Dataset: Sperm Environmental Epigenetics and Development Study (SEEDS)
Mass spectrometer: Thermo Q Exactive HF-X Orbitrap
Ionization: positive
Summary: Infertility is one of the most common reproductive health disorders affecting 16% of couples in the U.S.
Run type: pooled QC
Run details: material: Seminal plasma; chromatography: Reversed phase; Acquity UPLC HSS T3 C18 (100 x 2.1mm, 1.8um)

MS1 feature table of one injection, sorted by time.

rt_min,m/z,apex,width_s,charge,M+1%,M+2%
9.28,405.1585,1.8e6,19,-,-,-
9.28,217.0811,1.8e6,6,-,-,-
9.28,137.0962,1.8e6,7,-,-,-
9.28,261.0631,1.6e6,6,-,-,-
9.28,281.0861,1.4e6,6,-,-,-
9.28,190.1438,1.3e6,7,-,-,-
9.30,765.3913,3.1e6,7,2,67,-
9.30,765.6418,2.6e6,7,-,-,-
9.30,295.1692,1.8e6,9,-,-,-
9.30,765.1407,1.3e6,9,-,-,-
9.32,185.0574,1.6e6,4,-,-,-
9.35,785.1688,2.7e7,6,2,53,-
9.35,407.1742,1.9e7,6,-,-,-
9.35,784.9177,1.7e7,6,2,139,-
9.35,347.1828,1.1e7,6,1,16,-
9.35,307.1903,9.6e6,6,-,-,-
9.35,423.1466,7.6e6,6,-,-,-
9.35,289.1797,6.9e6,6,-,-,-
9.35,628.3365,6.2e6,6,-,-,-
9.35,279.1743,5.8e6,4,-,-,-
9.35,413.1910,5.6e6,4,-,-,-
9.35,271.1692,5.2e6,6,-,-,-
9.35,273.1848,4.6e6,10,-,-,-
9.35,243.1744,3.7e6,7,-,-,-
9.35,464.3009,3.7e6,6,-,-,-
9.35,287.2005,3.6e6,7,-,-,-
9.35,784.6608,3.5e6,4,-,-,-
9.35,95.0856,3.4e6,11,-,-,-
9.35,482.3115,3.3e6,6,-,-,-
9.35,671.1108,3.3e6,4,-,-,-
9.35,269.1899,3.2e6,4,-,-,-
9.35,255.1743,3.0e6,10,-,-,-
9.35,225.1638,3.0e6,7,-,-,-
9.35,452.3008,2.6e6,6,-,-,-
9.35,670.8601,2.1e6,4,-,-,-
9.35,163.0754,1.8e6,6,-,-,-
9.35,217.1221,1.3e6,6,-,-,-
9.37,288.2169,1.7e7,4,-,-,-
9.37,458.2572,1.3e7,4,-,-,-
9.40,229.1411,2.7e6,6,-,-,-
9.40,161.0565,1.0e6,105,-,-,-
9.42,450.2851,6.4e6,5,1,25,-
9.42,496.2696,2.7e6,5,-,-,-
9.45,385.2196,1.2e6,21,-,-,-
9.45,409.2196,1.1e6,6,-,-,-
9.50,825.6772,9.3e6,7,2,55,-
9.50,825.9280,9.2e6,6,-,-,-
9.50,825.4265,4.9e6,6,-,-,-
9.50,811.6615,3.7e6,8,2,67,-
9.50,649.3291,2.9e6,10,-,-,-
9.50,465.3325,2.6e6,6,-,-,-
9.50,868.7769,2.4e6,6,-,-,-
9.50,649.5303,2.3e6,8,-,-,-
9.50,807.7910,2.2e6,7,-,-,-
9.50,649.7315,2.1e6,15,-,-,-
9.50,246.1650,1.6e6,5,-,-,-
9.50,649.1288,1.5e6,10,1,58,-
9.50,807.9914,1.4e6,5,-,-,-
9.52,811.4099,3.0e6,10,2,139,-
9.52,395.1809,2.6e6,8,-,-,-
9.52,811.1590,1.7e6,11,-,-,-
9.52,314.1830,9.4e5,32,-,-,-
9.54,271.1691,2.9e7,5,1,19,-
9.54,269.1898,2.8e7,5,-,-,-
9.54,213.1273,2.5e7,5,-,-,-
9.54,775.3943,2.3e7,5,1,50,-
9.54,91.0543,2.2e7,5,-,-,-
9.54,243.1743,2.1e7,5,1,20,-
9.54,255.1742,2.0e7,5,-,-,-
9.54,131.0856,1.9e7,5,-,-,-
9.54,263.2004,1.9e7,5,1,19,-
9.54,129.0699,1.5e7,5,-,-,-
9.54,95.0856,1.5e7,5,-,-,-
9.54,423.1463,1.4e7,6,1,21,39
9.54,225.1637,1.4e7,5,-,-,-
9.54,149.0962,1.3e7,5,-,-,-
9.54,187.1118,1.3e7,5,-,-,-
9.54,161.0961,1.2e7,5,-,-,-
9.54,201.1274,1.2e7,5,-,-,-
9.54,203.1066,1.2e7,5,-,-,-
9.54,347.2216,1.2e7,5,-,-,-
9.54,215.1067,1.2e7,5,-,-,-
9.54,185.1325,1.1e7,5,-,-,-
9.54,173.0961,1.1e7,5,-,-,-
9.54,97.8004,1.1e7,5,-,-,-
9.54,217.1223,1.1e7,5,-,-,-
9.54,207.1015,1.1e7,5,-,-,-
9.54,169.1012,1.1e7,5,-,-,-
9.54,171.1168,1.1e7,5,-,-,-
9.54,128.0621,1.0e7,5,1,8,-
9.54,87.8024,1.0e7,5,-,-,-
9.54,117.0699,1.0e7,5,-,-,-
9.54,251.1793,1.0e7,5,-,-,-
9.54,143.0856,1.0e7,5,-,-,-
9.54,199.1118,1.0e7,5,-,-,-
9.54,185.0961,9.7e6,5,-,-,-
9.54,159.1169,9.7e6,5,-,-,-
9.54,227.1793,9.7e6,5,-,-,-
9.54,233.1171,9.6e6,5,-,-,-
9.54,253.1585,9.3e6,5,-,-,-
9.54,245.1899,9.1e6,5,-,-,-
9.54,219.1016,9.1e6,5,-,-,-
9.54,155.0856,9.0e6,5,-,-,-
9.54,157.1013,8.8e6,5,-,-,-
9.54,119.0856,8.6e6,5,-,-,-
9.54,307.1902,8.1e6,5,-,-,-
9.54,255.1378,8.1e6,5,-,-,-
9.54,141.0699,8.1e6,5,-,-,-
9.54,83.2999,8.0e6,5,-,-,-
9.54,407.1826,7.9e6,5,-,-,-
9.54,219.1379,7.9e6,5,-,-,-
9.54,159.0805,7.8e6,5,-,-,-
9.54,205.1223,7.8e6,5,-,-,-
9.54,237.1637,7.5e6,5,-,-,-
9.54,147.0805,7.5e6,5,-,-,-
9.54,78.7973,7.4e6,5,-,-,-
9.54,273.1483,7.3e6,5,-,-,-
9.54,171.0804,7.2e6,5,-,-,-
9.54,404.1280,7.0e6,6,-,-,-
9.54,195.1169,6.8e6,5,-,-,-
9.54,97.8015,6.5e6,5,-,-,-
9.54,201.0910,6.5e6,5,-,-,-
9.54,175.1118,6.5e6,5,-,-,-
9.54,191.1066,6.4e6,5,-,-,-
9.54,133.0648,6.3e6,5,-,-,-
9.54,405.1363,6.3e6,5,1,26,19
9.54,189.1274,6.2e6,5,-,-,-
9.54,183.1169,6.2e6,5,-,-,-
9.54,145.0649,6.2e6,5,-,-,-
9.54,133.1013,6.2e6,5,-,-,-
9.54,413.1908,6.2e6,8,1,20,-
9.54,115.0543,6.1e6,5,-,-,-
9.54,94.0414,6.1e6,5,-,-,-
9.54,241.1222,6.0e6,5,-,-,-
9.54,131.0493,5.7e6,5,-,-,-
9.54,261.1636,5.6e6,4,-,-,-
9.54,167.1067,5.6e6,5,-,-,-
9.54,81.0699,5.6e6,5,-,-,-
9.54,121.1012,5.5e6,5,-,-,-
9.54,181.1012,5.5e6,5,-,-,-
9.54,147.1169,5.4e6,5,-,-,-
9.54,109.0649,5.4e6,5,-,-,-
9.54,197.1325,5.3e6,5,-,-,-
9.54,305.2109,5.3e6,5,-,-,-
9.54,229.1223,5.3e6,5,-,-,-
9.54,83.3007,5.2e6,4,-,-,-
9.54,233.1535,5.2e6,5,-,-,-
9.54,157.0649,5.0e6,5,-,-,-
9.54,203.1430,5.0e6,5,-,-,-
9.54,239.1429,4.9e6,5,-,-,-
9.54,107.0492,4.9e6,5,-,-,-
9.54,135.0805,4.8e6,5,-,-,-
9.54,291.1953,4.7e6,12,-,-,-
9.54,121.0648,4.7e6,5,-,-,-
9.54,93.0699,4.5e6,5,-,-,-
9.54,221.1172,4.4e6,6,-,-,-
9.54,249.1484,4.4e6,5,-,-,-
9.54,107.0856,4.4e6,5,-,-,-
9.54,215.1430,4.2e6,5,-,-,-
9.54,237.1273,4.1e6,5,-,-,-
9.54,257.1535,4.1e6,5,-,-,-
9.54,173.1326,4.1e6,5,-,-,-
9.54,207.1379,4.0e6,5,-,-,-
9.54,792.3699,4.0e6,5,-,-,-
9.54,163.1117,4.0e6,5,-,-,-
9.54,181.1223,3.4e6,6,-,-,-
9.54,161.1325,3.4e6,5,-,-,-
9.54,235.1328,3.3e6,5,-,-,-
9.54,123.0805,3.3e6,6,-,-,-
9.54,179.1066,3.3e6,5,-,-,-
9.54,135.1169,3.3e6,5,-,-,-
9.54,177.0910,3.2e6,5,-,-,-
9.54,245.1535,3.1e6,5,-,-,-
9.54,251.1276,2.7e6,7,-,-,-
9.54,199.1482,2.6e6,5,-,-,-
9.54,386.1171,2.5e6,5,-,-,-
9.54,225.1119,2.4e6,6,-,-,-
9.54,193.1224,2.4e6,5,-,-,-
9.54,95.0492,2.3e6,5,-,-,-
9.54,365.2317,2.2e6,8,-,-,-
9.54,221.1536,2.2e6,5,-,-,-
9.54,422.1387,2.1e6,8,-,-,-
9.54,427.1422,2.1e6,8,-,-,-
9.54,373.1985,2.1e6,5,-,-,-
9.54,370.1901,2.1e6,8,-,-,-
9.54,137.0962,2.0e6,5,-,-,-
9.54,153.0700,2.0e6,5,-,-,-
9.54,85.0648,1.9e6,7,-,-,-
9.54,97.0648,1.9e6,5,-,-,-
9.54,303.1953,1.9e6,4,-,-,-
9.54,237.1116,1.8e6,6,-,-,-
9.54,163.0753,1.8e6,6,-,-,-
9.54,422.1489,1.8e6,8,-,-,-
9.54,379.1956,1.7e6,9,-,-,-
9.54,153.0909,1.5e6,5,-,-,-
9.54,377.1703,1.4e6,5,-,-,-
9.54,285.1848,1.3e6,6,-,-,-
9.54,111.0805,1.2e6,8,-,-,-
9.56,395.2402,7.0e6,4,-,-,-
9.58,649.9326,1.5e6,12,-,-,-
